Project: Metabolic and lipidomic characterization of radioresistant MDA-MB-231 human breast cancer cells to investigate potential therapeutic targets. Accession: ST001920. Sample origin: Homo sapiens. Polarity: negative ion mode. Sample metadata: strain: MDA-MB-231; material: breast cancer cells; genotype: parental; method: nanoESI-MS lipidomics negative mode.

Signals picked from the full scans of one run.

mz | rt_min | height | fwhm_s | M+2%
622.2 | 1.73 | 3.2e3 | 4 | -
532.9 | 1.73 | 3.1e3 | 4 | -
552.5 | 1.73 | 2.9e3 | 3 | -
636.0 | 1.73 | 2.8e3 | 12 | -
1035.2 | 1.73 | 2.8e3 | 3 | -
844.4 | 1.73 | 2.6e3 | 4 | -
555.2 | 1.73 | 2.4e3 | 1 | -
596.5 | 1.73 | 5.4e3 | 5 | -
632.1 | 1.73 | 4.7e3 | 6 | -
1088.7 | 1.73 | 3.5e3 | 4 | -
1063.3 | 1.73 | 3.5e3 | 3 | -
1060.8 | 1.73 | 2.9e3 | 3 | -
831.5 | 1.74 | 4.9e3 | 2 | -
1040.0 | 1.74 | 3.8e3 | 5 | -
551.3 | 1.74 | 3.7e3 | 4 | -
1068.2 | 1.74 | 3.4e3 | 2 | -
1094.0 | 1.74 | 2.6e3 | 3 | -
601.4 | 1.74 | 2.3e3 | 2 | -
885.8 | 1.74 | 6.4e3 | 1 | -
567.3 | 1.74 | 5.4e3 | 4 | -
834.5 | 1.74 | 4.9e3 | 5 | -
538.9 | 1.74 | 4.8e3 | 2 | -
632.9 | 1.74 | 4.6e3 | 8 | -
1062.7 | 1.74 | 4.0e3 | 3 | -
831.1 | 1.74 | 3.8e3 | 2 | -
1040.5 | 1.74 | 3.5e3 | 3 | -
747.8 | 1.74 | 2.8e3 | 1 | -
1061.2 | 1.74 | 2.8e3 | 2 | -
1086.3 | 1.74 | 2.7e3 | 3 | -
655.2 | 1.74 | 2.7e3 | 2 | -
1011.5 | 1.74 | 2.7e3 | 2 | -
1095.7 | 1.74 | 2.5e3 | 1 | -
1053.6 | 1.74 | 2.4e3 | 3 | -
601.1 | 1.74 | 2.3e3 | 10 | -
789.4 | 1.74 | 5.6e3 | 9 | -
783.6 | 1.74 | 5.0e3 | 4 | -
835.6 | 1.74 | 4.8e3 | 4 | -
615.3 | 1.74 | 4.6e3 | 2 | -
581.3 | 1.74 | 4.5e3 | 2 | -
589.8 | 1.74 | 4.1e3 | 2 | -
598.1 | 1.74 | 3.6e3 | 11 | -
1039.5 | 1.74 | 3.2e3 | 2 | -
642.0 | 1.74 | 3.1e3 | 5 | -
1087.5 | 1.74 | 3.0e3 | 2 | -
650.3 | 1.74 | 2.4e3 | 3 | -
1013.5 | 1.74 | 2.4e3 | 3 | -
611.4 | 1.74 | 6.0e3 | 1 | -
1065.3 | 1.74 | 5.1e3 | 3 | -
630.3 | 1.74 | 4.3e3 | 4 | -
1065.7 | 1.74 | 4.2e3 | 5 | -
580.1 | 1.74 | 4.2e3 | 4 | -
1038.6 | 1.74 | 3.8e3 | 3 | -
617.4 | 1.74 | 3.4e3 | 3 | -
1037.3 | 1.74 | 3.1e3 | 2 | -
1085.5 | 1.74 | 2.7e3 | 3 | -
1036.1 | 1.74 | 2.7e3 | 2 | -
1096.1 | 1.74 | 2.7e3 | 1 | -
654.7 | 1.74 | 2.7e3 | 3 | -
1089.9 | 1.74 | 2.6e3 | 3 | -
638.3 | 1.74 | 2.4e3 | 4 | -
639.0 | 1.74 | 2.3e3 | 1 | -
508.6 | 1.74 | 4.7e3 | 1 | -
1069.2 | 1.74 | 4.0e3 | 3 | -
1037.9 | 1.74 | 3.9e3 | 3 | -
597.3 | 1.74 | 3.5e3 | 2 | -
1087.3 | 1.74 | 3.3e3 | 3 | -
782.3 | 1.74 | 3.1e3 | 4 | -
1062.5 | 1.74 | 3.0e3 | 5 | -
783.0 | 1.74 | 3.0e3 | 4 | -
628.2 | 1.74 | 2.7e3 | 6 | -
818.6 | 1.74 | 2.7e3 | 1 | -
1061.8 | 1.74 | 2.7e3 | 2 | -
1084.8 | 1.74 | 2.6e3 | 2 | -
1041.6 | 1.74 | 2.5e3 | 1 | -
718.7 | 1.74 | 2.4e3 | 1 | -
630.9 | 1.75 | 4.8e3 | 6 | -
810.6 | 1.75 | 4.3e3 | 4 | -
581.0 | 1.75 | 4.3e3 | 1 | -
1065.8 | 1.75 | 4.0e3 | 2 | -
598.3 | 1.75 | 3.6e3 | 5 | -
549.5 | 1.75 | 3.2e3 | 5 | -
510.0 | 1.75 | 3.1e3 | 7 | -
549.1 | 1.75 | 3.1e3 | 2 | -
782.7 | 1.75 | 3.0e3 | 4 | -
812.5 | 1.75 | 3.0e3 | 2 | -
1069.5 | 1.75 | 2.8e3 | 3 | -
1110.4 | 1.75 | 2.7e3 | 1 | -
774.5 | 1.75 | 2.3e3 | 4 | -
791.6 | 1.75 | 2.3e3 | 5 | -
835.7 | 1.75 | 4.9e3 | 1 | -
612.5 | 1.75 | 4.6e3 | 1 | -
539.3 | 1.75 | 4.5e3 | 2 | -
1065.0 | 1.75 | 3.8e3 | 1 | -
837.1 | 1.75 | 2.8e3 | 3 | -
1041.3 | 1.75 | 2.7e3 | 3 | -
533.4 | 1.75 | 2.6e3 | 2 | -
649.3 | 1.75 | 2.5e3 | 3 | -
628.4 | 1.75 | 2.5e3 | 2 | -
587.7 | 1.75 | 5.8e3 | 2 | -
588.9 | 1.75 | 5.0e3 | 2 | -
558.0 | 1.75 | 4.9e3 | 9 | -
557.3 | 1.75 | 4.8e3 | 1 | -
1066.8 | 1.75 | 4.5e3 | 4 | -
864.5 | 1.75 | 2.9e3 | 4 | -
1063.1 | 1.75 | 2.5e3 | 1 | -
1059.5 | 1.75 | 2.3e3 | 2 | -
557.1 | 1.75 | 6.4e3 | 3 | -
511.2 | 1.75 | 6.1e3 | 3 | -
509.5 | 1.75 | 4.9e3 | 1 | -
631.2 | 1.75 | 4.3e3 | 1 | -
552.2 | 1.75 | 4.3e3 | 5 | -
614.5 | 1.75 | 3.6e3 | 1 | -
540.4 | 1.75 | 3.5e3 | 2 | -
510.0 | 1.75 | 3.3e3 | 2 | -
1086.3 | 1.75 | 3.0e3 | 1 | -
623.1 | 1.75 | 2.8e3 | 4 | -
656.2 | 1.75 | 2.7e3 | 4 | -
622.7 | 1.75 | 2.5e3 | 5 | -
1036.5 | 1.75 | 2.4e3 | 1 | -
560.2 | 1.75 | 6.6e3 | 8 | -
560.3 | 1.75 | 5.6e3 | 2 | -
540.2 | 1.75 | 4.3e3 | 4 | -
593.5 | 1.75 | 4.3e3 | 3 | -
575.9 | 1.75 | 3.6e3 | 2 | -
507.1 | 1.75 | 3.2e3 | 3 | -
638.1 | 1.75 | 2.8e3 | 4 | -
626.6 | 1.75 | 2.6e3 | 4 | -
1034.4 | 1.75 | 2.4e3 | 2 | -
605.3 | 1.75 | 2.3e3 | 3 | -
612.4 | 1.76 | 5.8e3 | 3 | -
558.2 | 1.76 | 5.3e3 | 2 | -
508.6 | 1.76 | 4.2e3 | 1 | -
556.5 | 1.76 | 3.6e3 | 2 | -
569.3 | 1.76 | 3.3e3 | 4 | -
576.8 | 1.76 | 3.3e3 | 13 | -
623.6 | 1.76 | 2.5e3 | 1 | -
718.6 | 1.77 | 2.8e3 | 4 | -
831.2 | 1.77 | 4.3e3 | 2 | -
861.6 | 1.77 | 2.7e3 | 5 | -
616.3 | 1.77 | 5.3e3 | 1 | -
1065.7 | 1.77 | 4.8e3 | 2 | -
789.5 | 1.77 | 4.7e3 | 1 | -
631.0 | 1.77 | 4.5e3 | 2 | -
632.7 | 1.77 | 4.2e3 | 2 | -
757.4 | 1.77 | 4.1e3 | 2 | -
1062.8 | 1.77 | 3.9e3 | 2 | -
634.9 | 1.77 | 3.9e3 | 2 | -
1038.4 | 1.77 | 3.6e3 | 2 | -
1014.5 | 1.77 | 2.9e3 | 2 | -
666.1 | 1.77 | 2.7e3 | 3 | -
782.0 | 1.77 | 2.5e3 | 1 | -
1091.1 | 1.77 | 2.4e3 | 2 | -
1054.5 | 1.77 | 2.3e3 | 1 | -
835.7 | 1.78 | 5.7e3 | 2 | -
592.2 | 1.78 | 5.6e3 | 2 | -
633.0 | 1.78 | 5.3e3 | 2 | -
587.7 | 1.78 | 5.0e3 | 1 | -
580.2 | 1.78 | 4.8e3 | 4 | -
834.3 | 1.78 | 4.0e3 | 2 | -
834.1 | 1.78 | 3.9e3 | 1 | -
597.2 | 1.78 | 3.8e3 | 3 | -
1037.9 | 1.78 | 3.4e3 | 2 | -
1087.7 | 1.78 | 3.2e3 | 2 | -
862.5 | 1.78 | 2.8e3 | 1 | -
748.7 | 1.78 | 2.8e3 | 1 | -
507.4 | 1.78 | 2.8e3 | 1 | -
621.1 | 1.78 | 2.8e3 | 4 | -
644.1 | 1.78 | 2.7e3 | 4 | -
812.6 | 1.78 | 2.5e3 | 4 | -
1066.7 | 1.78 | 6.0e3 | 2 | -
887.6 | 1.78 | 4.9e3 | 3 | -
626.0 | 1.78 | 4.8e3 | 2 | -
618.1 | 1.78 | 4.4e3 | 2 | -
1066.0 | 1.78 | 4.1e3 | 2 | -
1064.6 | 1.78 | 3.9e3 | 2 | -
598.2 | 1.78 | 3.6e3 | 2 | -
1038.6 | 1.78 | 3.5e3 | 2 | -
747.7 | 1.78 | 3.2e3 | 2 | -
1112.7 | 1.78 | 3.0e3 | 1 | -
1042.3 | 1.78 | 3.0e3 | 2 | -
1059.1 | 1.78 | 2.8e3 | 1 | -
1060.9 | 1.78 | 2.7e3 | 2 | -
623.2 | 1.78 | 2.6e3 | 5 | -
1084.9 | 1.78 | 2.6e3 | 1 | -
1058.6 | 1.78 | 2.6e3 | 2 | -
1085.3 | 1.78 | 2.4e3 | 1 | -
1089.2 | 1.78 | 2.4e3 | 1 | -
746.5 | 1.78 | 2.3e3 | 7 | -
792.4 | 1.78 | 2.3e3 | 3 | -
1042.6 | 1.78 | 2.3e3 | 1 | -
784.7 | 1.78 | 5.7e3 | 3 | -
810.1 | 1.78 | 5.6e3 | 2 | -
589.0 | 1.78 | 5.0e3 | 2 | -
1039.5 | 1.78 | 4.5e3 | 2 | -
835.0 | 1.78 | 4.2e3 | 2 | -
654.4 | 1.78 | 3.4e3 | 2 | -
830.6 | 1.78 | 3.1e3 | 1 | -
1086.9 | 1.78 | 2.9e3 | 2 | -
658.2 | 1.78 | 2.7e3 | 3 | -
597.5 | 1.78 | 2.7e3 | 3 | -
